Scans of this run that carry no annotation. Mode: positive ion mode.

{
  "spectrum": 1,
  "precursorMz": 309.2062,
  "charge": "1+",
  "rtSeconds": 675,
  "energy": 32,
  "peakList": [[67.0542, 296], [81.0699, 315], [119.0861, 553], [121.1011, 312], [131.0860, 331], [133.1011, 439], [145.1014, 317], [147.0808, 367], [147.1169, 371], [161.0967, 305], [165.0915, 307], [171.1162, 295], [217.1969, 420], [227.1803, 556], [245.1903, 999], [273.1848, 702], [291.1964, 566], [309.2097, 684]]
}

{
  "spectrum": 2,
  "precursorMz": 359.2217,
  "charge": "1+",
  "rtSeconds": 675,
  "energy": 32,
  "peakList": [[81.0700, 127], [93.0698, 134], [117.0697, 111], [121.0648, 104], [133.0650, 102], [135.0813, 123], [143.0858, 107], [145.0653, 98], [159.0806, 117], [159.1154, 147], [169.1018, 118], [183.1172, 134], [201.1288, 152], [231.1375, 101], [305.1896, 111], [323.2016, 402], [341.2111, 999], [359.2187, 817]]
}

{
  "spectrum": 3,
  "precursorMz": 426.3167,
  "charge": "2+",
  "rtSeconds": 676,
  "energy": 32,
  "peakList": [[61.1007, 274], [84.0805, 385], [107.6807, 214], [112.1128, 483], [126.0223, 551], [165.0634, 225], [212.7245, 234], [292.1148, 541], [301.2129, 415], [362.1268, 374], [408.2173, 474], [417.3175, 450], [426.3134, 999], [430.9453, 274]]
}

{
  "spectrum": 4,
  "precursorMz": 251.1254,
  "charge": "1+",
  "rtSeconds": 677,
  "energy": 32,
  "peakList": [[84.9594, 41], [98.9848, 56], [116.9836, 38], [121.0992, 30], [142.9978, 37], [161.0097, 77], [173.0090, 110], [173.0410, 30], [188.9709, 166], [189.0033, 48], [191.0591, 39], [206.9801, 269], [218.9783, 95], [219.0538, 52], [236.9930, 157], [251.1222, 999]]
}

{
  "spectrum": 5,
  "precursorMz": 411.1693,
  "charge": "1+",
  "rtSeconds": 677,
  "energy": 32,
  "peakList": [[329.1433, 132], [347.1536, 478], [365.1638, 999], [383.1783, 553]]
}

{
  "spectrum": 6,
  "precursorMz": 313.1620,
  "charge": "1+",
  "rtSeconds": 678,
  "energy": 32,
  "peakList": [[57.0705, 53], [81.0701, 45], [91.0545, 373], [149.0238, 187], [202.8718, 35], [218.2778, 41], [220.8855, 36], [265.0234, 46], [267.0015, 58], [277.2102, 69], [281.0498, 241], [283.0263, 145], [296.9532, 83], [297.0459, 39], [299.0620, 999]]
}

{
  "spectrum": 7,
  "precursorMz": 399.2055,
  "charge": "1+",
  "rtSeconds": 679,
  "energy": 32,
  "peakList": [[287.1316, 266], [295.1276, 43], [305.1421, 999], [313.1472, 155], [319.1576, 32], [323.1537, 517], [331.1589, 358], [337.1673, 37], [349.1684, 385], [367.1801, 920], [381.1940, 39], [385.1893, 696]]
}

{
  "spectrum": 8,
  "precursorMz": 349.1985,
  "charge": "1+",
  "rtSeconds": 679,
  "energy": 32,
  "peakList": [[100.0127, 298], [139.1348, 296], [305.1476, 452], [331.1648, 999]]
}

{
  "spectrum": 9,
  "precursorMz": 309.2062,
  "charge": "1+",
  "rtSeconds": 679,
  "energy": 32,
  "peakList": [[53.0304, 120], [72.9374, 343], [80.9478, 194], [131.8955, 126], [133.1028, 161], [137.0584, 124], [190.8746, 480], [191.8795, 150], [202.8800, 130], [206.8677, 302], [207.8774, 131], [208.8833, 999], [218.8680, 370], [224.8790, 194], [236.8797, 263], [262.8957, 547], [280.8525, 126], [294.9678, 151]]
}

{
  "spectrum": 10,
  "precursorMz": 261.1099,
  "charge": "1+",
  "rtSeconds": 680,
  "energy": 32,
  "peakList": [[52.9778, 204], [84.9604, 495], [116.9857, 271], [135.0125, 999], [153.0246, 745], [168.9257, 265], [169.9276, 511], [186.9327, 539], [201.0454, 617], [203.1079, 261], [204.9416, 370], [213.9600, 252], [214.9611, 856], [216.9899, 246], [220.8798, 235], [232.9738, 415], [247.0500, 653]]
}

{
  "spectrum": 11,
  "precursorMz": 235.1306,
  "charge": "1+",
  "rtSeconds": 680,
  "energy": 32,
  "peakList": [[57.0708, 106], [58.9611, 116], [84.9602, 317], [95.0858, 91], [163.0274, 144], [179.1067, 134], [188.9668, 151], [189.0453, 255], [202.8991, 124], [203.0567, 145], [207.0540, 342], [220.9063, 146], [235.1290, 999]]
}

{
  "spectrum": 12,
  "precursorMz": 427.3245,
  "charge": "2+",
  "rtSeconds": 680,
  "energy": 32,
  "peakList": [[72.0809, 53], [84.0809, 308], [94.4269, 48], [98.0959, 77], [112.1121, 579], [128.8296, 51], [129.1390, 126], [139.1534, 53], [382.7947, 53], [400.3000, 53], [400.7992, 90], [409.3108, 101], [409.8079, 217], [410.3086, 93], [418.3188, 495], [418.8137, 292], [427.3281, 999], [666.1013, 55]]
}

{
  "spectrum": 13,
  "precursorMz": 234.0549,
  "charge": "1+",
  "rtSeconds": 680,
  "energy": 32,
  "peakList": [[55.9345, 275], [72.9374, 328], [84.9599, 454], [90.9477, 283], [99.0449, 140], [142.9790, 360], [145.0503, 971], [156.0424, 217], [158.9727, 236], [173.0473, 175], [174.0511, 699], [192.0617, 150], [202.0484, 999], [220.0298, 460]]
}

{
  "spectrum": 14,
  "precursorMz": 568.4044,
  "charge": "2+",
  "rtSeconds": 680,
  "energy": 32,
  "peakList": [[92.6565, 712], [99.8477, 678], [108.9005, 704], [300.0675, 785], [317.0065, 755], [467.9080, 999], [536.3127, 976], [626.0786, 823], [1092.1718, 864]]
}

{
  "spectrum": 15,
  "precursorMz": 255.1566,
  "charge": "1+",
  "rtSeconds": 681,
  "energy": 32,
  "peakList": [[80.9478, 219], [84.9600, 999], [139.0728, 458], [168.9255, 209], [185.0953, 259], [196.9197, 559], [203.9374, 183], [211.0254, 227], [211.1476, 202], [212.9458, 225], [214.9319, 305], [222.9922, 195], [223.0631, 243], [225.0443, 278], [227.0229, 349], [240.9416, 725], [241.0369, 584], [241.9493, 187]]
}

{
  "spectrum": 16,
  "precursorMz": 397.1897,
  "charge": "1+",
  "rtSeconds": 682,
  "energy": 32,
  "peakList": [[56.9651, 144], [205.0885, 31], [223.1023, 74], [249.1150, 40], [259.1369, 91], [267.1411, 43], [275.1307, 66], [277.1479, 171], [285.1590, 90], [293.1312, 45], [303.1228, 621], [311.1302, 90], [321.1367, 462], [329.1442, 228], [339.1533, 32], [347.1523, 224], [365.1636, 663], [383.1748, 999]]
}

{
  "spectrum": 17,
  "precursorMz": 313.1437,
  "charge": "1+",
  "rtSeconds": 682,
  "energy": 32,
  "peakList": [[91.0546, 362], [149.0236, 243], [202.8765, 33], [220.8826, 51], [242.0226, 30], [265.0180, 57], [278.9407, 32], [281.0497, 167], [283.0321, 107], [296.9537, 55], [297.0484, 85], [299.0619, 999], [300.0683, 31]]
}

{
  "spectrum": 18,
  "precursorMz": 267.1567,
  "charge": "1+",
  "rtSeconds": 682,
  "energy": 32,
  "peakList": [[84.9601, 393], [235.1304, 212], [267.1603, 999]]
}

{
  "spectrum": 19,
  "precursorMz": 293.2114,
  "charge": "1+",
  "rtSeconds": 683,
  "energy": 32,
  "peakList": [[84.9600, 367], [120.0884, 165], [148.0835, 209], [202.8726, 204], [214.1714, 154], [215.1721, 282], [218.8700, 242], [220.8820, 414], [229.1889, 235], [232.1735, 176], [233.1837, 422], [248.9001, 566], [252.8974, 177], [257.1847, 197], [262.9908, 195], [275.1936, 999], [278.9291, 214], [279.9205, 246]]
}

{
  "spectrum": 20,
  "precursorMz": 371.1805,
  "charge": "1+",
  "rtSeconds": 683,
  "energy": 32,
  "peakList": [[62.9819, 32], [88.9974, 33], [253.0810, 9], [309.1452, 12], [313.1766, 10], [335.1596, 17], [353.1699, 32], [371.1805, 999]]
}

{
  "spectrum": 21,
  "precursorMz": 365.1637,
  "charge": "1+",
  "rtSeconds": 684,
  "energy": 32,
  "peakList": [[56.9651, 323], [167.0012, 95], [174.9907, 527], [202.8721, 80], [218.8658, 174], [220.8843, 82], [223.1006, 150], [259.1376, 121], [265.0725, 95], [275.1291, 151], [277.1492, 330], [285.1552, 128], [303.1211, 999], [311.1314, 128], [321.1375, 803], [329.1451, 355], [336.9327, 328], [347.1515, 467]]
}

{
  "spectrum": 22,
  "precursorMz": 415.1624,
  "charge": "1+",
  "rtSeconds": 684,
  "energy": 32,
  "peakList": [[230.9571, 598], [265.0762, 637], [321.1387, 780], [339.1418, 826], [383.1667, 999]]
}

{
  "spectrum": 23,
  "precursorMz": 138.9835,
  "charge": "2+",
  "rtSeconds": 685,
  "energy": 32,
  "peakList": [[69.1795, 853], [142.1283, 894], [228.9914, 999]]
}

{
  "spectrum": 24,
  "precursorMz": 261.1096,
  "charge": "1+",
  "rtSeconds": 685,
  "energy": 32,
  "peakList": [[84.9600, 737], [135.0148, 999], [153.0248, 586], [168.9236, 468], [169.9265, 458], [186.9283, 432], [201.0468, 793], [203.9431, 314], [204.9400, 588], [214.9602, 590], [220.8791, 297], [226.0949, 266], [247.0515, 371], [247.9117, 273], [252.7166, 299]]
}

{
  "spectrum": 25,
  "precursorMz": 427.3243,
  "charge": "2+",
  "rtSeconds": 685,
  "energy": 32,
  "peakList": [[59.8110, 47], [80.9480, 73], [84.0810, 227], [98.0962, 56], [112.1125, 400], [129.1379, 92], [319.0971, 75], [377.2665, 51], [389.9224, 50], [409.8059, 188], [417.8107, 77], [418.3170, 392], [418.8170, 317], [419.3137, 93], [427.3284, 999], [670.4053, 63]]
}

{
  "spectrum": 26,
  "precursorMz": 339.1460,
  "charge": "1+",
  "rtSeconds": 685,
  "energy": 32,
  "peakList": [[54.8939, 209], [167.0004, 235], [202.8730, 679], [218.8667, 349], [220.8819, 798], [304.9390, 299], [307.0493, 258], [310.9310, 671], [321.1350, 999], [322.9500, 605], [337.1308, 292]]
}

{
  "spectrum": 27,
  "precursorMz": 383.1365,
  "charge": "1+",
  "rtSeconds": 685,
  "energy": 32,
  "peakList": [[174.9881, 338], [303.1318, 929], [321.1365, 897], [365.1617, 999]]
}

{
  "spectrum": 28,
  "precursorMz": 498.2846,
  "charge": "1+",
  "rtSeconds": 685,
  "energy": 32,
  "peakList": [[101.1037, 559], [188.0766, 687], [208.0974, 572], [480.2679, 999]]
}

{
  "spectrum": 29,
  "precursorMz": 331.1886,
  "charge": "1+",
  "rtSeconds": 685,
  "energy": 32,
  "peakList": [[98.9849, 593], [296.9523, 700], [302.7992, 562], [313.1805, 999]]
}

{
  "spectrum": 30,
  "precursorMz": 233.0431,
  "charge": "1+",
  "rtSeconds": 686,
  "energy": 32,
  "peakList": [[56.9655, 50], [84.9596, 177], [99.0798, 95], [100.9908, 86], [149.0596, 32], [155.0381, 271], [156.9913, 32], [171.0057, 66], [173.0486, 797], [175.0020, 45], [183.0326, 60], [187.0009, 74], [189.0159, 106], [191.0586, 138], [201.0451, 999], [205.0110, 191], [219.0289, 330], [219.0648, 48]]
}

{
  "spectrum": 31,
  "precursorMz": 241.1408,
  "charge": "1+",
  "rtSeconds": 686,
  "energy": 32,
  "peakList": [[55.9345, 58], [84.9597, 134], [99.0798, 91], [105.0336, 136], [165.9007, 63], [182.9412, 113], [183.9120, 999], [185.9275, 75], [196.9208, 99], [201.9214, 345], [203.9364, 67], [208.9843, 61], [209.1134, 260], [223.1657, 101], [227.0251, 141], [227.9361, 311], [229.0029, 215], [229.9149, 66]]
}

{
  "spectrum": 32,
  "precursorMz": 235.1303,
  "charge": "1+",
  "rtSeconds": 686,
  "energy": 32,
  "peakList": [[57.0702, 111], [84.9604, 262], [95.0846, 87], [100.9910, 171], [145.0200, 110], [163.0296, 126], [179.1077, 138], [188.9680, 175], [189.0444, 317], [202.9866, 132], [203.0518, 125], [206.9282, 112], [206.9746, 103], [207.0550, 362], [220.9065, 86], [220.9843, 97], [221.0290, 181], [235.1291, 999]]
}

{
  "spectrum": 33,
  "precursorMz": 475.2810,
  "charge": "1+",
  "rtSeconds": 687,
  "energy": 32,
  "peakList": [[113.9564, 261], [139.0501, 999], [219.1337, 276], [457.2721, 498]]
}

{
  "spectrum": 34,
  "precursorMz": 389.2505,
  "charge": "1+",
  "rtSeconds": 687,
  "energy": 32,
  "peakList": [[319.1294, 197], [357.2057, 999], [371.1557, 426], [371.2600, 167]]
}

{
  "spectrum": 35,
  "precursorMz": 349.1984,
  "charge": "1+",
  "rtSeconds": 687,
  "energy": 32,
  "peakList": [[99.0798, 336], [105.9670, 336], [295.1694, 462], [302.7864, 387], [313.1765, 549], [320.9713, 332], [331.1851, 999]]
}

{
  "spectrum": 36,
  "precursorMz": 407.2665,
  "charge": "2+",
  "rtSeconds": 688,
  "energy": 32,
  "peakList": [[71.3691, 582], [81.0705, 926], [98.2081, 594], [248.1951, 645], [371.2498, 863], [380.2495, 675], [389.1518, 999]]
}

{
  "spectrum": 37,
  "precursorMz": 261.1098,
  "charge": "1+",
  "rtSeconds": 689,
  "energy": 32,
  "peakList": [[61.0402, 291], [84.9595, 422], [135.0127, 999], [153.0257, 718], [161.8540, 198], [168.9267, 217], [169.9266, 192], [173.0506, 250], [185.1351, 209], [185.9308, 315], [186.9319, 201], [187.9331, 219], [201.0458, 740], [204.9421, 328], [214.9629, 475], [218.8702, 211], [220.8770, 250]]
}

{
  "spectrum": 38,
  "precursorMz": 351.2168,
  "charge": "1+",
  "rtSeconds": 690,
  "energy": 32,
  "peakList": [[51.9404, 121], [57.9510, 144], [57.9780, 137], [202.8729, 703], [218.8680, 836], [219.8733, 143], [220.8841, 583], [258.8632, 216], [304.9402, 556], [315.1944, 454], [322.9473, 576], [333.2042, 555], [336.9373, 234], [351.2139, 999]]
}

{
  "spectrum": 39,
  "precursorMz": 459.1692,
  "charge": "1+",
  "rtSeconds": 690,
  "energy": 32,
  "peakList": [[83.3771, 794], [121.5607, 735], [130.2838, 747], [149.2058, 885], [183.6488, 817], [441.1650, 999]]
}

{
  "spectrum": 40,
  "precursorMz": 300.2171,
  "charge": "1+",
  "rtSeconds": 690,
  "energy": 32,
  "peakList": [[55.9351, 199], [86.0974, 286], [112.0766, 631], [141.0921, 999], [169.0657, 529], [175.0451, 374], [197.0611, 206], [211.1333, 588], [213.8885, 228], [215.0713, 665], [254.8481, 250], [255.8588, 663], [272.8563, 317], [279.9529, 212], [282.0468, 205], [285.8641, 565]]
}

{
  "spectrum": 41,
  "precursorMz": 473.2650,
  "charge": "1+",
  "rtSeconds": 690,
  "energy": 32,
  "peakList": [[82.4165, 52], [107.0102, 63], [139.0505, 999]]
}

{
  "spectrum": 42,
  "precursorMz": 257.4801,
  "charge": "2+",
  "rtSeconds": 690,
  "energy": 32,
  "peakList": [[80.9480, 119], [84.9601, 397], [183.9098, 88], [198.9050, 94], [200.9175, 154], [210.9494, 178], [211.9651, 116], [214.9335, 89], [216.9168, 121], [224.9180, 256], [225.1376, 209], [227.4516, 215], [239.0960, 323], [239.1454, 105], [242.9291, 999], [243.9361, 207], [260.9417, 141], [275.1158, 112]]
}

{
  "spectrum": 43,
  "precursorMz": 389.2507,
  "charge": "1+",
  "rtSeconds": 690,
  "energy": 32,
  "peakList": [[80.9471, 149], [113.9561, 142], [357.2010, 999], [371.1539, 421]]
}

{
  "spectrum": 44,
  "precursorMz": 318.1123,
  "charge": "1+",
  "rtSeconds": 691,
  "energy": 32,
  "peakList": [[55.9349, 236], [68.9794, 95], [72.9377, 177], [84.9607, 77], [90.9479, 98], [118.9409, 95], [128.9639, 141], [202.8745, 187], [218.8705, 235], [220.8844, 315], [254.0603, 92], [286.0861, 999], [300.2071, 142], [304.0980, 498], [304.9460, 116]]
}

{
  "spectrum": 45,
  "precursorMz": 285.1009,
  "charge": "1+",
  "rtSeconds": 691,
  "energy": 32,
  "peakList": [[84.9598, 999], [146.8457, 168], [184.8839, 150], [196.9031, 173], [238.8728, 407], [256.8832, 423], [257.1061, 924], [258.8751, 177], [271.1215, 506]]
}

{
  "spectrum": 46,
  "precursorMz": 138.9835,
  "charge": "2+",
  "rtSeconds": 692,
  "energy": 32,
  "peakList": [[59.8115, 948], [60.5130, 786], [68.7193, 999], [69.4953, 914], [70.0287, 850], [70.3823, 853], [71.0244, 939], [75.3415, 854], [80.7462, 831], [95.5719, 802], [100.9353, 863], [105.4530, 844], [111.3744, 844], [115.1726, 804], [116.0107, 966], [125.7514, 804], [176.2175, 798], [275.1155, 916]]
}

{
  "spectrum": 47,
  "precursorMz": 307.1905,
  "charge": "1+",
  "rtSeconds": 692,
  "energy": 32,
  "peakList": [[81.0701, 110], [84.9596, 162], [117.0700, 113], [129.0702, 169], [131.0857, 186], [145.1024, 149], [151.1120, 175], [187.1134, 112], [193.1225, 181], [211.1518, 105], [220.8805, 148], [243.1747, 396], [247.1684, 151], [260.9001, 118], [261.1851, 359], [271.1700, 879], [289.1800, 999], [307.1881, 700]]
}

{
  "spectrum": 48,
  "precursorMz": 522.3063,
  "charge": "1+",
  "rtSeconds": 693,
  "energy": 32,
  "peakList": [[302.8174, 64], [322.2312, 69], [432.3098, 57], [460.2999, 49], [522.3073, 999]]
}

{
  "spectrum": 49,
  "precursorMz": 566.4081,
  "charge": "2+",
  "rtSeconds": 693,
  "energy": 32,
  "peakList": [[80.9479, 321], [302.7945, 303], [303.8053, 269], [419.8479, 258], [449.9014, 489], [467.9127, 999], [468.9062, 217], [522.3158, 653], [606.8127, 346]]
}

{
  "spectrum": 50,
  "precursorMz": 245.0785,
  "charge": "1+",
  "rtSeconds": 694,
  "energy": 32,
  "peakList": [[70.0654, 142], [84.9595, 321], [183.9123, 999], [185.9275, 139], [199.9433, 249], [201.0251, 198], [201.9226, 285], [203.8803, 220], [213.0410, 250], [213.9597, 301], [216.9869, 133], [217.0334, 185], [217.9555, 396], [218.8681, 452], [220.8849, 281], [231.0467, 421], [231.9689, 176], [245.0789, 680]]
}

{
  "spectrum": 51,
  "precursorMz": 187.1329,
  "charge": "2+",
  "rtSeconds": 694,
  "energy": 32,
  "peakList": [[67.0541, 160], [84.9595, 133], [90.9031, 211], [100.9911, 170], [106.9436, 177], [108.9590, 281], [109.1013, 483], [113.0189, 152], [122.9297, 999], [140.9401, 845], [141.0142, 191], [154.9635, 205], [155.1069, 153], [159.0128, 225], [172.9856, 313], [173.0453, 614], [191.0594, 132], [205.0112, 150]]
}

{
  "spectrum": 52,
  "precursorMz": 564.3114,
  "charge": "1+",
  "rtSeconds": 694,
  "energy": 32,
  "peakList": [[127.0326, 588], [145.0429, 180], [186.1063, 91], [299.1980, 145], [317.2067, 127], [520.3221, 999], [564.3111, 328]]
}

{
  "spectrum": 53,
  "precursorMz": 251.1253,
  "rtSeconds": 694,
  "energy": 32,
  "peakList": [[80.9477, 228], [84.9598, 163], [98.9837, 214], [99.0810, 147], [116.9838, 160], [143.0434, 119], [161.0108, 367], [173.0104, 568], [188.9695, 598], [191.0593, 125], [206.9800, 999], [218.9809, 401], [219.0553, 192], [219.8272, 119], [236.9905, 553]]
}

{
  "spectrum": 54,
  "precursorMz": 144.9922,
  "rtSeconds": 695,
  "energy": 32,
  "peakList": [[84.9598, 999], [98.9868, 89], [100.9583, 39], [102.9699, 90], [116.9986, 57]]
}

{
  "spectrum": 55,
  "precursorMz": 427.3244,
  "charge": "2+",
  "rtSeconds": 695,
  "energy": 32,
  "peakList": [[84.0810, 285], [98.0971, 126], [112.1125, 527], [129.1385, 77], [148.0257, 75], [288.5231, 74], [406.4618, 109], [409.3001, 134], [418.3242, 408], [418.8180, 291], [419.3138, 100], [427.3305, 999]]
}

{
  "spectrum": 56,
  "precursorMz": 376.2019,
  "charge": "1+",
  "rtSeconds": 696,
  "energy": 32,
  "peakList": [[94.0453, 8], [115.9432, 8], [186.0819, 9], [219.1129, 15], [286.1339, 14], [315.1837, 31], [331.1824, 11], [344.1733, 43], [353.1775, 9], [376.2029, 999]]
}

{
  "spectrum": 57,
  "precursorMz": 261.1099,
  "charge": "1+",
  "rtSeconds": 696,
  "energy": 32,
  "peakList": [[84.9599, 490], [105.0700, 176], [133.0168, 227], [135.0135, 999], [153.0236, 517], [168.9223, 307], [169.9245, 249], [185.9253, 200], [186.9312, 506], [201.0426, 449], [204.9402, 302], [214.9624, 531], [220.8813, 267], [232.9695, 368], [233.0321, 188], [247.0480, 295], [252.2093, 236]]
}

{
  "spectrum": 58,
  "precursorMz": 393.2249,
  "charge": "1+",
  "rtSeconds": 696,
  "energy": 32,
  "peakList": [[79.7344, 22], [393.2204, 999]]
}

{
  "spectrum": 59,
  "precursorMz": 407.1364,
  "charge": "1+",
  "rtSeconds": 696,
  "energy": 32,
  "peakList": [[62.0607, 506], [80.9477, 702], [185.0116, 767], [293.0707, 693], [389.1482, 999]]
}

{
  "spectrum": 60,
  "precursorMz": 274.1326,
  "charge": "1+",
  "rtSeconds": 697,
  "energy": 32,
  "peakList": [[84.9598, 633], [145.9682, 31], [182.9418, 75], [183.9135, 80], [201.9251, 33], [221.8840, 60], [227.9790, 100], [242.1069, 458], [259.9055, 37], [260.1170, 999], [274.1288, 55]]
}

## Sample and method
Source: Homo sapiens
MS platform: Thermo Q Exactive HF-X Orbitrap
Birth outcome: Not-live birth
Material: seminal plasma
Clinical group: low semen quality
Run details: chromatography: Reversed phase; Acquity UPLC HSS T3 C18 (100 x 2.1mm, 1.8um); seminal quality: LSQ
Title: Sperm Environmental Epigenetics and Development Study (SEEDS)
